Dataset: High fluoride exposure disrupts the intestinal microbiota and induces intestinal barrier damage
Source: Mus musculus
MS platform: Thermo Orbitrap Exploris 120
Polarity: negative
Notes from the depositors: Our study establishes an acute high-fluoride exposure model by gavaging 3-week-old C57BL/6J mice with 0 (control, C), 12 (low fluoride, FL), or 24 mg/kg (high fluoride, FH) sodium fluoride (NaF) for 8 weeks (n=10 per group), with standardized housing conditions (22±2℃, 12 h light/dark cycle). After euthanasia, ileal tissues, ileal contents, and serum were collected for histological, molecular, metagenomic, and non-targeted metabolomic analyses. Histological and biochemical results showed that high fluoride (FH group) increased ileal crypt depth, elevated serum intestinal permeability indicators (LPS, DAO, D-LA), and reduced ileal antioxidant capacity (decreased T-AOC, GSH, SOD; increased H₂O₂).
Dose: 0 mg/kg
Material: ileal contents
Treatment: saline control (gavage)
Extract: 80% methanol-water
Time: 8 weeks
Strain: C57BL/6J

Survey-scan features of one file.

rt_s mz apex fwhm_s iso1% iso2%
411 878.6465 5.1e5 6 - -
411 469.2614 3.2e6 6 - -
411 724.4574 1.3e6 2 48 -
411 84.9385 8.8e5 8 - -
411 672.4503 6.7e5 4 44 -
411 590.4919 7.1e5 3 - -
411 576.2417 6.1e5 2 42 -
411 598.4992 5.6e5 5 - -
411 690.5799 5.0e5 4 - -
412 128.0099 4.5e6 7 5 -
412 365.2456 1.6e6 2 17 34
412 427.1993 1.2e6 3 27 -
412 475.3424 1.2e6 3 33 -
412 476.3161 9.9e5 2 38 -
412 654.4394 3.5e6 5 54 19
413 529.1192 1.2e6 3 53 17
413 599.4996 9.5e5 4 - -
413 132.8676 7.9e5 7 - -
413 768.5388 5.4e5 4 - -
413 448.2649 3.3e6 2 27 39
413 354.3001 2.1e6 2 17 -
413 341.1416 1.9e6 2 21 -
413 100.9389 1.1e6 7 - -
413 454.2256 8.4e5 2 - -
413 475.2841 7.4e5 3 - -
413 510.2192 5.6e5 2 - -
414 144.9308 6.3e5 4 - -
414 518.2574 7.9e5 3 53 -
414 454.3083 5.5e5 2 - -
414 746.5233 4.9e5 2 71 51
415 373.1979 5.5e5 3 - -
415 433.1530 1.4e6 3 - -
415 94.8093 5.0e5 3 - -
415 418.3318 2.5e6 3 24 7
415 396.2236 9.1e5 3 25 -
415 195.8105 8.8e5 9 - -
415 703.5723 4.8e5 2 - -
416 689.5567 1.2e6 3 44 15
416 429.1729 5.8e5 3 44 -
416 434.1544 5.4e5 3 - -
417 153.8682 5.1e5 10 - -
417 98.9390 4.2e6 3 - -
418 102.9376 6.0e5 3 - -
418 356.3241 3.6e6 9 14 -
418 234.8194 7.1e5 15 - -
420 200.8585 2.1e6 22 - -
420 100.9289 7.9e5 5 - -
420 102.9376 6.7e5 3 - -
420 391.2975 5.6e5 7 32 35
421 423.3082 5.3e5 8 - -
421 409.2044 5.3e5 6 33 -
421 455.2460 2.3e6 6 36 8
421 567.4621 8.0e5 3 43 -
421 424.1468 5.4e5 3 33 42
421 616.5150 1.2e6 8 49 13
421 100.9298 9.9e5 2 - -
421 606.4851 6.8e5 5 43 33
421 688.4447 5.5e5 8 52 -
421 201.8586 5.1e5 21 - -
422 117.9284 2.8e6 6 - -
422 480.2413 1.9e6 3 27 9
422 100.9291 9.5e5 6 - -
422 416.2926 7.3e5 3 - -
422 402.3003 3.5e6 3 28 5
422 502.2255 1.1e6 3 34 7
424 478.3314 5.6e5 3 28 -
424 117.9284 1.9e6 2 - -
424 244.8482 5.0e5 20 - -
425 407.2465 1.8e6 5 31 8
425 379.3207 3.8e6 6 - -
425 624.5200 6.2e5 10 - -
426 100.9291 6.1e5 12 - -
426 380.3252 9.2e5 4 - -
427 117.9284 1.9e6 3 - -
427 368.3161 1.8e6 3 25 -
428 481.2620 1.4e6 10 38 -
430 98.9390 3.6e6 2 - -
430 117.9284 2.0e6 3 - -
431 464.2927 6.3e5 3 - -
431 529.6415 1.1e6 23 - -
431 496.3031 8.7e5 3 25 -
431 528.2414 3.1e6 3 35 9
431 313.8356 6.0e5 24 - -
432 405.1729 8.1e5 5 33 -
433 299.2586 3.5e6 4 - -
433 117.9284 2.1e6 3 - -
434 300.2619 6.9e5 4 - -
435 431.1887 4.5e6 3 33 7
435 112.9854 3.2e6 19 - -
436 117.9284 2.6e6 3 - -
436 100.9289 6.8e5 5 - -
437 102.9376 6.7e5 3 - -
437 312.8354 2.3e6 25 - -
437 144.9155 5.7e5 6 - -
437 494.2570 3.9e6 3 34 -
438 623.4998 1.4e6 5 36 -
438 102.9375 1.0e6 1 - -
438 100.9264 5.6e5 3 - -
438 457.3275 5.5e5 3 31 -
438 527.3169 4.8e5 3 - -
438 679.4420 1.8e6 5 35 -
438 430.3084 1.8e6 3 28 34
438 411.2199 1.6e6 5 33 -
438 100.9288 1.4e6 3 - -
438 605.2374 1.1e6 5 - -
438 443.2457 1.1e6 3 33 -
438 716.5944 4.9e5 5 72 -
439 476.2773 2.1e6 3 24 -
439 165.0189 1.7e6 3 8 -
439 100.9378 1.5e6 6 - -
439 598.4768 1.5e6 4 - -
439 113.9261 6.5e5 6 - -
439 358.1599 6.3e5 3 - -
439 187.0469 6.1e5 4 - -
439 360.2205 5.4e5 5 - -
439 635.4153 2.3e6 4 40 -
439 803.5625 1.0e6 28 - -
439 479.3191 9.6e5 6 25 -
439 574.4518 8.6e5 4 38 -
439 230.0526 7.6e5 3 - -
439 385.3315 7.1e5 3 34 -
439 728.6390 5.7e5 4 56 -
439 118.9266 2.5e6 4 - -
439 479.2772 2.4e6 3 23 10
439 483.2776 1.7e6 14 41 -
439 572.4806 1.7e6 4 42 22
439 602.4452 1.3e6 5 35 -
439 616.4609 1.2e6 4 45 -
439 99.9257 1.2e6 6 - -
439 714.5068 1.1e6 7 - -
439 283.1082 1.1e6 3 16 -
439 187.9415 8.1e5 5 - -
439 497.2886 7.9e5 5 - -
439 84.9385 7.5e5 6 - -
439 916.6674 7.4e5 3 57 24
439 454.3313 6.4e5 2 25 -
439 726.6239 6.2e5 4 - -
439 215.0324 6.0e5 4 - -
439 232.9312 5.5e5 5 - -
439 114.9338 4.5e6 4 - -
439 678.4395 3.7e6 5 - -
439 597.4839 1.9e6 4 - -
439 128.9283 1.7e6 6 - -
439 100.9293 1.4e6 5 - -
439 100.9368 1.3e6 6 - -
439 469.2573 7.7e5 6 28 -
439 557.2991 6.5e5 3 - -
439 891.6951 5.7e5 5 - -
439 700.6071 5.4e5 4 - -
440 802.5590 2.4e6 43 - -
440 594.3948 2.3e6 4 45 13
440 637.4307 1.2e6 4 40 12
440 442.1655 1.2e6 5 36 -
440 588.4656 1.0e6 4 36 -
440 599.4790 6.7e5 3 - -
440 607.1967 6.6e5 4 - -
440 419.2558 5.6e5 13 - -
440 511.3055 5.1e5 5 26 -
440 100.9299 1.1e6 3 - -
440 255.2325 6.2e5 5 - -
441 607.4210 7.2e5 5 34 -
441 100.9390 7.0e5 5 - -
441 374.1312 4.3e6 4 24 32
441 546.2802 6.6e5 6 - -
441 144.9321 5.5e5 6 - -
441 153.8683 5.3e5 2 - -
442 257.8560 5.2e5 3 - -
443 260.9158 9.4e5 3 - -
443 408.8461 1.0e6 3 - -
443 403.1628 1.0e6 3 27 44
443 555.0853 5.1e5 2 31 28
443 551.0934 1.9e6 2 24 82
443 410.8413 8.5e5 3 12 29
443 440.7818 6.4e5 5 23 83
444 332.8259 1.1e6 3 - -
444 701.0195 8.1e5 2 33 55
444 699.0238 7.3e5 2 32 -
444 296.8691 6.3e5 3 - -
444 196.9215 6.2e5 3 - -
444 638.7151 1.9e6 2 16 76
444 366.7836 1.4e6 3 15 87
444 494.7778 1.2e6 2 13 27
444 330.8300 1.1e6 3 - -
444 516.7096 5.9e5 3 - -
444 298.8646 5.8e5 2 - -
444 334.8221 5.8e5 3 - -
444 150.9341 5.6e5 3 - -
444 558.7724 5.5e5 2 - -
444 102.9334 3.3e6 3 - -
444 104.9288 1.5e6 3 - -
444 148.9387 1.5e6 3 - -
444 636.7194 1.4e6 2 13 -
444 728.1484 9.0e5 3 26 74
444 642.7081 6.3e5 2 - -
444 130.9395 6.0e5 3 - -
444 189.9312 5.8e5 2 - -
444 514.7132 5.4e5 3 21 -
444 337.8615 1.1e6 2 - -
444 472.8123 7.0e5 1 - -
444 324.8819 5.9e5 2 - -
445 322.8861 1.6e6 2 - -
445 470.8167 7.9e5 1 - -
445 220.8487 7.0e5 5 19 21
445 351.8664 6.6e5 3 - -
445 323.8720 6.0e5 3 - -
445 384.1601 2.1e6 2 28 -
445 174.9558 1.9e6 2 - -
445 218.8531 1.7e6 8 - -
445 174.8636 1.6e6 5 - -
445 486.7886 1.2e6 2 27 -
445 362.8744 1.2e6 5 29 9
445 176.8589 6.6e5 6 - -
445 338.8582 3.9e6 3 - -
445 726.1485 5.0e5 3 39 -
446 129.9361 3.4e6 4 - -
446 796.5335 7.7e5 5 43 -
446 522.2831 6.4e5 4 23 -
446 810.5489 5.1e5 4 43 -
446 85.9464 4.9e5 3 - -
446 91.0035 2.6e6 5 - -
446 121.9994 1.6e6 18 - -
446 496.2669 1.3e6 5 25 -
446 432.2206 7.7e5 8 - -
446 510.2829 7.1e5 5 - -
446 484.7889 6.5e5 3 - -
446 174.9257 5.9e5 4 - -
446 438.7835 1.1e6 5 24 -
446 386.2362 8.2e5 9 30 -
446 410.2363 7.7e5 7 28 -
446 623.2142 6.5e5 9 - -
447 149.9942 6.4e5 36 - -
447 512.2681 4.9e5 6 - -
447 280.6216 8.9e5 10 - -
448 515.2866 1.2e6 5 - -
448 136.8914 1.3e6 5 - -
448 260.1083 7.3e5 6 - -
448 464.7084 5.1e5 5 37 44
448 724.1485 4.8e5 6 46 -
448 514.2837 3.8e6 6 - -
448 434.7135 6.8e5 4 - -
448 235.8196 5.4e5 3 - -
449 246.8634 1.7e6 6 - -
449 201.8587 1.2e6 3 - -
449 161.9133 5.9e5 4 - -
449 198.8640 5.9e5 2 - -
449 433.7054 5.5e5 4 - -
449 134.8944 4.1e6 5 - -
449 199.8507 3.6e6 3 21 5
449 217.8536 2.4e6 3 - -
449 416.7029 2.4e6 3 37 23
449 234.8195 2.1e6 3 - -
449 314.7832 1.8e6 3 19 -
449 305.1241 1.6e6 10 - -
449 257.8560 1.2e6 6 - -
449 288.8583 1.2e6 6 8 -
449 214.8589 1.0e6 3 9 -
449 244.8482 8.7e5 3 - -
449 299.7757 8.3e5 3 - -
449 462.7082 7.8e5 5 35 -
449 306.7491 7.3e5 3 28 45
449 236.8167 7.0e5 3 - -
449 414.7081 5.8e5 3 27 -
449 488.6331 5.2e5 3 46 47
449 256.8459 5.0e5 3 - -
449 261.8505 2.6e6 6 - -
449 346.5787 6.4e5 3 - -
449 235.8274 6.1e5 3 - -
449 253.7934 6.0e5 3 - -
449 280.8244 1.3e6 5 14 29
449 195.8105 7.8e5 3 - -
449 153.8683 6.5e5 5 - -
450 119.9073 1.4e6 7 - -
450 197.8076 1.1e6 3 - -
450 494.7888 8.3e5 8 29 -
450 165.8941 6.3e5 7 - -
450 146.9383 4.3e6 6 - -
450 91.0035 3.0e6 3 - -
450 466.7939 9.2e5 8 - -
451 163.8970 2.0e6 7 - -
451 407.7803 7.7e5 6 - -
451 362.7828 6.6e5 7 16 -
451 188.9328 6.6e5 15 - -
451 305.6257 5.4e5 10 - -
451 288.6190 3.2e6 9 32 -
451 208.0771 5.8e5 9 23 -
451 317.6400 5.4e5 10 - -
451 295.6086 1.0e6 6 32 -
451 102.9486 8.6e5 15 - -
451 656.7137 4.9e5 10 33 -
452 297.6150 1.4e6 9 35 -
452 336.8581 3.7e6 12 - -
452 199.9963 8.5e5 4 - -
453 594.2405 1.3e6 7 33 11
453 482.7885 6.3e5 7 27 -
453 308.8641 5.3e5 10 - -
453 511.7916 6.5e5 9 - -
454 453.7855 5.4e5 16 - -
454 297.1267 4.9e5 12 - -
455 326.8293 6.3e5 12 - -
455 180.8993 9.2e5 19 - -
456 134.8650 5.4e5 8 - -
456 132.8676 6.8e5 8 - -
457 206.9724 6.0e5 15 - -
458 75.0086 9.8e5 16 - -
461 75.0086 9.9e5 5 - -
467 75.0086 1.0e6 2 - -
468 96.9599 1.2e6 9 - -
469 75.0086 1.1e6 4 - -
473 75.0086 1.1e6 1 - -
473 96.9599 1.4e6 6 - -
475 75.0086 1.2e6 3 3 -
478 75.0086 1.1e6 1 - -
